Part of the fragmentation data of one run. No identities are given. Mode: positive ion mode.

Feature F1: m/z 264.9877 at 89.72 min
221.9932 = 8.0, 222.9772 = 100.0, 223.9785 = 68.4, 224.9793 = 26.9, 264.9874 = 74.1

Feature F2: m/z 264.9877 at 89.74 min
123.0769 = 11.5, 125.0855 = 6.5, 132.1509 = 100.0, 133.0818 = 97.8, 137.1194 = 12.9, 187.1509 = 8.0, 188.1338 = 7.2, 195.1688 = 10.2, 205.1737 = 12.8, 207.0235 = 13.6, 219.2726 = 13.8, 221.2432 = 19.8, 222.1816 = 12.6, 223.2155 = 11.3, 237.1179 = 7.6, 246.2820 = 13.5, 247.2592 = 95.8, 248.2328 = 13.5

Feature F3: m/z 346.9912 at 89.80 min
118.0446 = 32.3, 137.0468 = 11.1, 151.1012 = 11.5, 177.1417 = 11.6, 203.0665 = 15.0, 230.2450 = 38.5, 232.1420 = 13.7, 259.2833 = 16.4, 261.1964 = 16.8, 272.1784 = 16.6, 287.0239 = 22.6, 289.2955 = 25.1, 290.2187 = 13.0, 305.7563 = 15.9, 312.1496 = 10.8, 319.3698 = 11.5, 329.3026 = 100.0, 330.3362 = 28.9

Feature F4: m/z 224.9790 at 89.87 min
138.0006 = 2.6, 162.0007 = 1.4, 164.9225 = 0.8, 166.9575 = 16.1, 179.0272 = 4.3, 183.1128 = 1.4, 184.9680 = 0.9, 196.9664 = 1.3, 197.0374 = 0.8, 224.9792 = 100.0

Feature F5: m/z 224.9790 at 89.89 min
95.1114 = 4.1, 97.1071 = 8.9, 109.0682 = 4.3, 124.1209 = 5.0, 141.1695 = 4.7, 164.1221 = 6.1, 165.1257 = 13.4, 167.1938 = 8.3, 179.0064 = 100.0, 182.1510 = 8.0, 183.0651 = 19.9, 184.0501 = 6.8, 189.0957 = 15.8, 193.1040 = 6.9, 197.1500 = 19.9, 207.0939 = 70.4, 208.2134 = 8.8

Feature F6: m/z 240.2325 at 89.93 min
72.0005 = 5.9, 86.0942 = 10.6, 136.1040 = 4.7, 154.1828 = 7.2, 178.2184 = 5.8, 180.0501 = 69.6, 181.0448 = 100.0, 181.9758 = 60.9, 196.2301 = 16.2, 197.0864 = 6.8, 199.0787 = 7.1, 204.2179 = 6.8, 222.2444 = 30.6, 223.2575 = 25.5

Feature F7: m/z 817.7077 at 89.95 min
183.9814 = 100.0, 185.0559 = 35.3, 186.1120 = 9.6, 685.6383 = 6.2, 686.5782 = 4.7, 693.7356 = 4.2, 758.1235 = 8.1, 758.7405 = 10.5, 759.5029 = 6.0, 799.7892 = 43.0, 800.7778 = 5.9

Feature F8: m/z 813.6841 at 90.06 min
183.9804 = 100.0, 727.9686 = 4.4, 728.6130 = 5.7, 731.2756 = 4.2, 753.7428 = 8.8, 754.6171 = 20.4, 755.5933 = 13.7, 795.8297 = 36.8, 796.6260 = 10.0

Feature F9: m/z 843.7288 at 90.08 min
183.9813 = 100.0, 587.6079 = 4.7, 758.9429 = 4.3, 783.8514 = 8.0, 784.8360 = 5.9, 785.5515 = 7.4, 825.8341 = 46.2

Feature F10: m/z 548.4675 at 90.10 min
305.1750 = 13.9, 306.1236 = 17.2, 376.7432 = 13.4, 462.8122 = 12.2, 463.4703 = 9.4, 464.3513 = 11.3, 471.4126 = 11.9, 474.8908 = 32.3, 475.5210 = 100.0, 488.3978 = 36.0, 489.3270 = 38.1, 490.3890 = 19.6, 512.3846 = 15.6, 513.4711 = 10.7, 530.6121 = 94.9, 531.5580 = 66.4, 532.2615 = 10.0, 540.0833 = 74.0

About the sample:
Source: Homo sapiens
Instrument: LTQ Orbitrap Velos
Material: primary lung fibroblasts
Treatment: icMERS-CoV infection
Method: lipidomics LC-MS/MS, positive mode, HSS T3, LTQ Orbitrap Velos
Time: 24 h
Dataset: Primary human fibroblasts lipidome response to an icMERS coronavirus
